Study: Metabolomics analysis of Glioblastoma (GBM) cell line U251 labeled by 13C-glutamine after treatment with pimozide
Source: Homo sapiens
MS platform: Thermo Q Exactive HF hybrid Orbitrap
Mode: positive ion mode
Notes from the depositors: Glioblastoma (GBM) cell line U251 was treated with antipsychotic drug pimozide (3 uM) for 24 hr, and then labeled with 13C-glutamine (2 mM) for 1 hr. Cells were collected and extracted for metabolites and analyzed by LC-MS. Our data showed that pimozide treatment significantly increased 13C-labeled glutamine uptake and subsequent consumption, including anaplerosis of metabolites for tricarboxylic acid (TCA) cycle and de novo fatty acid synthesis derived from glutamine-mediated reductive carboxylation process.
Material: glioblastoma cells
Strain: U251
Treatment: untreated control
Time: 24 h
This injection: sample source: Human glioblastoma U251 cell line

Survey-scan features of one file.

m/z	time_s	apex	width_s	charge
356.279	1207	1.4e6	2	1
291.229	1217	1.2e6	3	1
269.247	1217	2.8e6	3	1
301.140	1218	2.5e6	3	1
280.162	1218	1.3e6	2	1
279.158	1218	7.0e6	2	-
149.023	1218	3.9e6	2	1
228.232	1258	3.0e6	2	1
297.239	1262	1.6e6	2	1
336.310	1262	4.1e6	2	1
393.296	1294	2.0e7	7	1
371.314	1294	1.4e7	6	1
388.341	1294	5.5e6	6	1
74.096	1327	8.0e6	1	1
216.922	1327	6.3e6	1	-
80.948	1327	6.1e6	1	-
218.919	1327	1.9e6	1	-
82.945	1327	1.9e6	1	-
352.896	1327	1.7e6	1	-
178.122	1327	1.5e6	1	1
107.967	1327	1.4e6	1	-
420.884	1327	1.2e6	1	-
144.982	1327	4.3e7	1	1
90.976	1327	2.6e7	1	1
226.951	1327	2.2e7	1	1
156.138	1327	2.1e7	1	1
69.045	1327	1.3e7	1	1
122.096	1327	1.1e7	1	1
136.062	1327	8.6e6	1	1
158.964	1327	7.5e6	1	-
102.128	1327	6.8e6	1	1
101.071	1327	6.6e6	1	1
194.117	1327	6.5e6	1	1
103.955	1327	6.4e6	1	1
118.086	1327	6.1e6	1	1
124.087	1327	5.6e6	1	1
173.078	1327	5.1e6	1	1
64.016	1327	4.1e6	1	-
362.925	1327	4.0e6	1	-
240.967	1327	3.3e6	1	1
217.104	1327	3.1e6	1	1
294.938	1327	3.1e6	1	-
247.166	1327	2.8e6	1	1
136.112	1327	2.7e6	1	1
121.966	1327	2.7e6	1	-
125.071	1327	2.6e6	1	1
430.913	1327	2.6e6	1	-
130.159	1327	2.2e6	1	1
108.081	1327	1.7e6	1	-
104.992	1327	1.6e6	1	-
171.149	1327	1.5e6	1	1
172.979	1327	1.4e6	1	-
376.941	1327	1.4e6	1	-
60.056	1327	1.3e6	1	-
444.928	1327	1.3e6	1	-
123.964	1327	1.3e6	1	-
498.901	1327	1.2e6	1	-
224.128	1327	1.7e6	1	1
388.896	1327	1.3e6	1	1
252.923	1327	3.4e6	1	-
320.909	1327	2.6e6	1	1
306.894	1327	2.4e6	1	-
266.938	1327	2.1e6	1	-
238.907	1327	1.8e6	1	-
254.918	1327	1.4e6	1	-
199.001	1327	2.9e7	1	1
139.988	1327	2.1e7	1	1
165.991	1327	4.4e6	1	-
207.017	1327	2.7e6	1	-
111.522	1327	2.6e6	1	-
140.996	1327	2.6e6	1	-
223.988	1327	2.0e6	3	1
202.994	1327	1.8e6	1	1
167.986	1327	1.6e6	1	-
156.990	1327	1.2e6	1	-
99.512	1327	4.7e7	1	-
111.020	1327	3.2e7	1	-
100.510	1327	1.9e7	1	-
108.517	1327	1.8e7	1	1
157.974	1327	1.6e7	1	1
184.985	1327	1.5e7	1	1
115.964	1327	1.3e7	1	1
112.018	1327	1.3e7	1	-
98.961	1327	7.0e6	1	1
109.515	1327	6.5e6	1	-
116.972	1327	6.5e6	1	1
98.013	1327	3.1e6	1	-
143.959	1327	2.8e6	1	-
100.014	1327	2.8e6	1	-
90.507	1327	2.7e6	1	-
101.509	1327	2.6e6	1	-
88.004	1327	2.0e6	1	-
120.025	1327	2.0e6	1	-
113.016	1327	1.8e6	1	-
138.980	1327	1.8e6	1	-
184.001	1327	1.6e6	1	-
161.968	1327	1.5e6	1	-
100.011	1327	1.4e6	1	-
78.999	1327	1.3e6	1	-
175.985	1328	5.9e6	1	1
144.982	1352	2.5e6	43	-
173.985	1361	4.0e6	60	-
197.001	1361	5.4e6	50	1
214.987	1361	1.8e6	52	-
113.963	1361	2.9e6	57	-
155.974	1363	1.1e7	53	1
141.958	1363	3.7e6	57	-
182.985	1363	3.8e6	56	1
98.512	1373	4.4e6	38	-
